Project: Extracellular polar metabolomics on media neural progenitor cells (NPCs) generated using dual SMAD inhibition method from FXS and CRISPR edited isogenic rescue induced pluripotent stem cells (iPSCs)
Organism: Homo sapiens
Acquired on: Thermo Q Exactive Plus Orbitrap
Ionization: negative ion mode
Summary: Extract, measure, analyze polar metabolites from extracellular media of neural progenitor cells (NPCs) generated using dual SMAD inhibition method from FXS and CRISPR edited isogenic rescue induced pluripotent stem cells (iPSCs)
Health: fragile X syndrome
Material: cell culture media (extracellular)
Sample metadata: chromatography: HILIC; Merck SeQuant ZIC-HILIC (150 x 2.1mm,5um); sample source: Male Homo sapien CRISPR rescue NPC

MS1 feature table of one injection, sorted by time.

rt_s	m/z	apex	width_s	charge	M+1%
371	125.071	7.8e4	7	-	-
371	481.161	1.9e5	20	-	-
372	134.041	4.3e5	6	-	-
372	79.956	2.8e5	21	-	-
372	134.096	1.4e5	7	-	-
372	116.906	1.4e5	9	-	-
372	312.172	1.3e5	75	-	-
372	171.102	1.2e5	38	-	-
372	325.184	5.3e5	75	-	-
373	80.964	7.8e5	36	-	-
373	113.034	2.2e5	44	-	-
373	180.033	1.4e5	14	-	-
373	215.067	1.2e5	14	-	-
373	103.002	1.0e5	16	-	-
373	107.060	9.6e4	9	-	-
375	137.939	1.3e5	53	-	-
375	123.978	1.1e5	11	-	-
375	182.046	8.2e4	6	-	-
375	209.093	7.6e4	7	-	-
376	119.024	3.2e5	24	-	-
376	248.079	1.1e5	53	-	-
376	156.029	8.5e4	6	-	-
376	266.116	8.0e4	24	-	-
378	194.905	4.5e5	30	-	-
378	199.170	1.7e5	97	-	-
378	153.066	1.5e5	43	-	-
378	161.037	1.3e5	13	-	-
378	151.061	9.8e4	9	-	-
378	272.883	8.4e4	54	-	-
379	81.044	7.0e5	26	-	-
379	82.040	6.5e5	13	-	-
379	108.019	5.0e5	11	-	-
379	124.050	4.9e5	16	-	-
379	110.035	4.2e5	13	-	-
379	99.019	4.2e5	14	-	-
379	177.077	4.0e5	14	-	-
379	86.023	3.9e5	44	-	-
379	135.030	3.2e5	13	-	-
379	138.066	2.9e5	23	-	-
379	188.057	2.7e5	14	-	-
379	94.003	2.5e5	7	-	-
379	127.050	2.5e5	101	-	-
379	108.055	2.4e5	23	-	-
379	185.082	2.4e5	10	-	-
379	97.039	2.3e5	13	-	-
379	158.071	2.2e5	24	-	-
379	164.082	1.8e5	28	-	-
379	199.073	1.6e5	10	-	-
379	138.030	1.6e5	11	-	-
379	178.061	1.5e5	9	-	-
379	229.084	1.4e5	10	-	-
379	153.029	1.4e5	17	-	-
379	117.045	1.2e5	13	-	-
379	94.040	1.1e5	6	-	-
379	135.019	1.1e5	9	-	-
379	212.057	1.0e5	9	-	-
379	108.032	8.8e4	10	-	-
379	221.067	8.7e4	13	-	-
381	159.067	7.6e5	11	-	-
381	150.066	6.6e5	14	-	-
381	147.067	5.9e5	11	-	-
381	175.062	5.7e5	13	-	-
381	93.008	5.6e5	31	-	-
381	114.018	5.2e5	65	-	-
381	172.062	4.5e5	11	-	-
381	189.077	4.5e5	16	-	-
381	144.056	4.1e5	13	-	-
381	125.034	4.0e5	23	-	-
381	146.071	3.9e5	11	-	-
381	146.035	3.8e5	11	-	-
381	187.062	3.7e5	13	-	-
381	202.072	3.6e5	48	-	-
381	190.073	3.5e5	34	-	-
381	213.089	3.5e5	37	-	-
381	210.077	3.5e5	51	-	-
381	173.046	3.5e5	13	-	-
381	184.061	3.4e5	104	-	-
381	173.082	3.1e5	13	-	-
381	116.024	2.9e5	13	-	-
381	133.040	2.9e5	13	-	-
381	158.046	2.8e5	13	-	-
381	134.071	2.6e5	14	-	-
381	119.060	2.5e5	13	-	-
381	139.050	2.5e5	40	-	-
381	183.066	2.5e5	14	-	-
381	150.030	2.4e5	11	-	-
381	123.019	2.4e5	13	-	-
381	111.055	2.3e5	9	-	-
381	96.055	2.3e5	9	-	-
381	166.061	2.2e5	7	-	-
381	96.008	2.1e5	16	-	-
381	161.082	2.1e5	30	-	-
381	174.066	2.1e5	11	-	-
381	120.019	2.0e5	13	-	-
381	201.077	2.0e5	11	-	-
381	152.045	2.0e5	13	-	-
381	193.071	2.0e5	104	-	-
381	164.045	1.9e5	13	-	-
381	135.066	1.9e5	11	-	-
381	147.030	1.8e5	26	-	-
381	162.077	1.8e5	13	-	-
381	165.077	1.6e5	13	-	-
381	188.093	1.6e5	7	-	-
381	211.073	1.5e5	10	-	-
381	205.073	1.4e5	9	-	-
381	217.072	1.3e5	23	-	-
381	164.034	1.2e5	36	-	-
381	122.071	1.2e5	6	-	-
381	162.030	1.2e5	10	-	-
381	176.046	1.2e5	10	-	-
381	177.041	9.9e4	6	-	-
381	98.035	8.7e4	6	-	-
382	228.089	2.6e5	11	-	-
382	89.013	2.6e5	6	-	-
382	212.093	2.6e5	27	-	-
382	156.056	2.4e5	11	-	-
382	226.073	1.9e5	11	-	-
382	151.025	1.9e5	14	-	-
382	255.100	1.6e5	11	-	-
382	208.061	1.5e5	54	-	-
382	169.050	1.5e5	104	-	-
382	203.056	1.4e5	24	-	-
382	144.037	1.4e5	17	-	-
382	182.046	1.3e5	7	-	-
382	176.082	1.3e5	9	-	-
382	251.104	1.2e5	24	-	-
382	249.088	1.2e5	51	-	-
382	182.081	1.2e5	9	-	-
382	158.035	1.2e5	9	-	-
382	178.072	1.1e5	10	-	-
382	206.082	9.7e4	10	-	-
382	134.972	9.3e4	7	-	-
382	278.116	9.0e4	10	-	-
382	269.116	9.0e4	28	-	-
382	155.082	8.8e4	6	-	-
382	264.100	8.7e4	10	-	-
382	259.095	8.4e4	4	-	-
382	219.077	8.3e4	11	-	-
382	227.093	8.2e4	4	-	-
382	285.110	8.0e4	9	-	-
382	266.034	7.6e4	10	-	-
382	154.061	7.4e4	7	-	-
382	430.078	8.4e4	16	1	15
383	174.961	1.5e5	24	-	-
383	191.019	1.4e5	21	-	-
383	173.056	1.2e5	7	-	-
383	148.014	9.8e4	10	-	-
383	251.056	7.4e4	64	-	-
385	238.127	1.5e5	74	-	-
385	180.033	1.2e5	16	-	-
385	247.093	9.4e4	18	-	-
386	290.037	4.9e5	16	-	-
386	120.995	1.7e5	82	-	-
386	352.064	1.1e5	16	-	-
386	197.045	9.2e4	7	-	-
386	241.120	8.7e4	11	-	-
386	221.012	7.8e4	4	-	-
387	255.132	1.8e5	13	1	11
388	134.041	4.2e5	13	-	-
388	339.200	2.4e5	75	-	-
388	235.121	1.8e5	92	1	11
388	176.071	9.8e4	7	-	-
388	177.055	9.0e4	6	-	-
389	118.903	6.8e5	6	-	-
389	497.173	5.6e5	3	1	24
389	123.901	4.4e5	6	-	-
389	413.052	3.5e5	3	-	-
389	239.095	2.4e5	4	-	-
389	313.931	1.9e5	12	-	-
389	237.081	1.8e5	4	-	-
389	171.077	1.7e5	21	-	-
389	117.067	1.2e5	11	-	-
389	203.082	1.2e5	6	-	-
389	134.058	1.1e5	13	-	-
389	241.072	9.8e4	60	-	-
389	124.015	8.0e4	11	-	-
389	322.069	7.3e4	4	-	-
391	160.051	3.6e5	24	-	-
391	187.097	3.1e5	23	-	-
391	200.093	2.9e5	9	-	-
391	116.024	2.3e5	13	-	-
391	153.055	2.3e5	60	-	-
391	201.077	2.2e5	23	-	-
391	156.056	2.2e5	4	-	-
391	155.035	2.1e5	4	-	-
391	116.075	2.1e5	11	-	-
391	211.073	2.0e5	10	-	-
391	116.074	1.9e5	13	-	-
391	199.061	1.9e5	92	-	-
391	243.100	1.7e5	26	-	-
391	227.104	1.6e5	41	-	-
391	94.982	1.5e5	17	-	-
391	158.035	1.5e5	6	-	-
391	174.066	1.4e5	16	-	-
391	191.093	1.4e5	17	-	-
391	142.040	1.4e5	7	-	-
391	194.081	1.3e5	26	-	-
391	199.073	1.3e5	13	-	-
391	213.077	1.3e5	28	-	-
391	136.076	1.3e5	16	-	-
